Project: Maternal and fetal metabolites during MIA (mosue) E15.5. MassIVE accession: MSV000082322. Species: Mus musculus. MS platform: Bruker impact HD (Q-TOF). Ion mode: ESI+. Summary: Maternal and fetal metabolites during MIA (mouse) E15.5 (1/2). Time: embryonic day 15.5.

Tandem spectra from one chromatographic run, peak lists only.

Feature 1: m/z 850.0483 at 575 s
111.081 42; 184.072 130; 238.920 42; 328.962 48; 339.943 90; 341.244 47; 435.264 42; 451.952 44; 500.697 43; 563.965 131; 638.880 40; 675.973 52; 676.981 47; 808.005 1000; 809.006 111; 846.517 50; 848.510 47; 850.042 192

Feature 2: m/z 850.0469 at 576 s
121.026 59; 184.071 114; 244.101 55; 302.049 55; 424.070 59; 428.766 63; 463.282 57; 475.211 59; 585.567 61; 675.979 81; 782.118 61; 808.003 1000; 809.004 182; 846.648 59; 847.310 57; 847.666 77; 848.460 64; 850.057 510

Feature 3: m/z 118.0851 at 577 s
107.020 38; 118.085 1000

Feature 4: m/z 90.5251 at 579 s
77.999 303; 78.998 71; 79.017 371; 83.992 119; 87.003 1000; 87.985 109; 88.003 677; 88.024 361

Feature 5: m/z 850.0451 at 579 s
184.071 207; 264.258 66; 276.963 61; 339.948 132; 417.720 68; 521.444 61; 523.423 68; 543.964 97; 603.522 85; 655.970 143; 675.977 104; 725.549 65; 807.998 1000; 808.993 138; 846.385 85; 847.457 87; 848.017 66; 850.041 448

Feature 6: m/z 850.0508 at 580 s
184.074 154; 227.925 121; 245.941 86; 283.021 68; 317.945 80; 336.334 78; 428.162 76; 484.783 70; 513.276 72; 519.814 74; 585.954 86; 603.510 70; 686.493 76; 807.844 76; 808.002 1000; 809.006 143; 810.002 102; 850.042 469

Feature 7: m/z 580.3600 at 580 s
85.047 74; 95.048 69; 99.047 125; 115.036 66; 135.934 64; 277.963 108; 283.026 64; 295.202 74; 316.707 71; 429.998 78; 439.344 1000; 440.352 162; 444.486 66; 449.694 66; 506.738 88; 510.674 64; 514.992 74; 580.359 534

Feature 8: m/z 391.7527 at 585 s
80.947 181; 138.133 181; 180.959 369; 258.040 275; 264.271 188; 284.805 181; 295.056 206; 303.221 206; 325.211 181; 346.153 213; 353.149 200; 354.058 213; 362.261 206; 371.261 1000; 371.806 231; 372.266 325; 380.268 213; 381.276 206

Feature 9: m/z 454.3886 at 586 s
152.081 81; 156.198 121; 163.064 77; 184.074 84; 207.013 121; 218.912 102; 265.250 93; 313.353 133; 321.861 93; 376.441 81; 401.788 93; 412.782 108; 417.776 87; 419.189 93; 421.114 84; 433.783 124; 451.711 102; 454.389 1000

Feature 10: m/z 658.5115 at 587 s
99.045 114; 124.955 159; 133.082 176; 177.118 151; 349.098 135; 411.114 155; 440.718 114; 459.284 286; 506.197 110; 519.396 110; 534.389 122; 535.367 122; 545.222 139; 594.791 131; 642.370 127; 655.311 167; 656.382 208; 658.510 1000

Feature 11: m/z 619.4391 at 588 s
86.096 20; 99.043 30; 143.030 21; 145.023 17; 184.075 23; 264.270 26; 295.827 17; 389.093 18; 428.305 18; 439.333 20; 439.370 18; 441.457 19; 481.351 26; 537.857 22; 547.268 18; 616.511 23; 617.544 30; 619.438 1000

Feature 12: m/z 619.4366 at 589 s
124.039 76; 174.971 61; 183.009 58; 186.955 54; 214.857 67; 229.918 63; 271.153 63; 274.934 63; 439.344 249; 491.737 56; 541.752 63; 561.306 56; 586.594 58; 606.343 74; 616.478 67; 616.865 67; 617.543 81; 619.436 1000

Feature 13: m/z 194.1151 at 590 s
133.069 109; 135.022 96; 135.042 155; 135.058 142; 151.940 73; 153.965 122; 169.984 89; 170.979 99; 177.078 86; 194.118 1000

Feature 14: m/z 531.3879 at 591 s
97.099 22; 181.880 33; 205.011 30; 210.974 23; 325.005 22; 327.197 29; 362.827 22; 370.955 21; 409.017 24; 411.019 41; 412.016 32; 413.822 27; 428.029 40; 439.285 22; 442.721 20; 486.654 25; 508.091 23; 531.383 1000

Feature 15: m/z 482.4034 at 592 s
124.997 94; 133.084 277; 149.133 137; 176.113 108; 190.839 104; 283.174 1000; 284.179 169; 328.743 104; 343.201 133; 354.717 104; 381.273 133; 382.083 101; 437.273 101; 439.230 122; 465.373 270; 479.760 115; 480.367 227; 482.408 446

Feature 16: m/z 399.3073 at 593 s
112.117 28; 136.935 54; 171.138 30; 175.123 40; 184.069 38; 184.888 30; 217.106 54; 248.888 28; 311.300 109; 312.292 28; 319.187 46; 335.187 41; 337.208 51; 356.885 44; 372.704 54; 379.316 43; 380.749 34; 399.307 1000

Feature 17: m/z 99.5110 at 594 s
77.999 128; 78.999 346; 87.002 1000; 88.002 277; 93.000 138; 96.007 128; 97.008 814; 98.005 346

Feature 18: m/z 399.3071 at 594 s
117.088 71; 136.930 85; 175.953 56; 216.093 56; 230.934 56; 241.054 71; 293.152 56; 311.296 100; 313.197 65; 321.332 60; 329.162 71; 371.741 80; 378.755 58; 379.779 67; 380.249 58; 380.277 56; 390.260 115; 399.309 1000

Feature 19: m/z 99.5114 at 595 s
86.001 106; 87.004 263; 88.004 691; 93.001 124; 97.009 1000; 98.000 166

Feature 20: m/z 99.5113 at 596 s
77.998 333; 83.992 306; 87.007 486; 88.004 806; 92.986 444; 95.955 444; 95.987 306; 96.010 542; 97.008 1000

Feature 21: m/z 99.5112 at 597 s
77.999 388; 78.999 252; 79.994 369; 83.995 330; 87.003 1000; 88.003 990; 88.026 311; 89.000 563; 97.006 476; 98.006 252

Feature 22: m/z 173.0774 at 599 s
90.901 66; 130.058 95; 132.065 136; 132.956 95; 133.929 86; 137.959 66; 142.951 91; 153.953 111; 155.105 78; 169.949 132; 173.079 1000

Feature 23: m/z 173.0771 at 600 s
130.061 65; 133.926 89; 142.944 77; 156.103 68; 163.970 114; 173.077 1000

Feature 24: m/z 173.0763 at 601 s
113.939 42; 125.969 51; 126.969 93; 130.055 57; 132.077 54; 140.952 81; 153.954 90; 155.041 69; 167.948 60; 173.077 1000

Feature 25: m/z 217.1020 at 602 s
76.077 76; 80.948 111; 92.902 70; 129.960 105; 133.928 282; 133.957 187; 135.922 203; 136.930 44; 174.954 149; 175.004 67; 176.954 48; 191.971 73; 192.939 98; 193.960 57; 194.985 117; 217.102 1000

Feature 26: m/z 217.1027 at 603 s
90.975 76; 133.927 174; 135.921 90; 151.944 97; 159.091 73; 159.945 83; 174.853 90; 174.891 62; 174.953 125; 176.952 80; 177.008 94; 187.002 59; 192.864 73; 193.974 80; 194.974 62; 208.995 111; 214.118 94; 217.104 1000

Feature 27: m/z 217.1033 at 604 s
96.936 83; 97.066 91; 116.000 100; 120.054 106; 133.907 83; 133.929 139; 134.962 74; 135.925 212; 141.016 50; 151.938 94; 153.885 71; 157.886 47; 166.110 74; 171.951 89; 172.977 71; 192.965 56; 200.064 47; 217.104 1000

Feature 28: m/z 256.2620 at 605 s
86.056 87; 94.072 114; 141.977 110; 151.092 42; 153.022 57; 176.990 99; 209.978 61; 211.137 140; 214.981 250; 220.880 76; 226.177 80; 238.137 121; 239.147 91; 241.219 80; 249.873 106; 251.896 68; 251.996 49; 256.262 1000

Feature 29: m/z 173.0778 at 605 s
104.007 78; 131.923 42; 133.931 151; 137.962 56; 148.936 39; 150.031 78; 171.013 48; 173.078 1000

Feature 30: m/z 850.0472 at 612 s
167.165 60; 184.075 308; 210.087 68; 275.971 62; 366.137 64; 441.234 66; 471.988 76; 521.463 72; 563.960 64; 651.539 62; 665.517 76; 807.920 76; 808.002 1000; 809.002 127; 846.447 91; 846.544 91; 848.512 72; 850.054 270
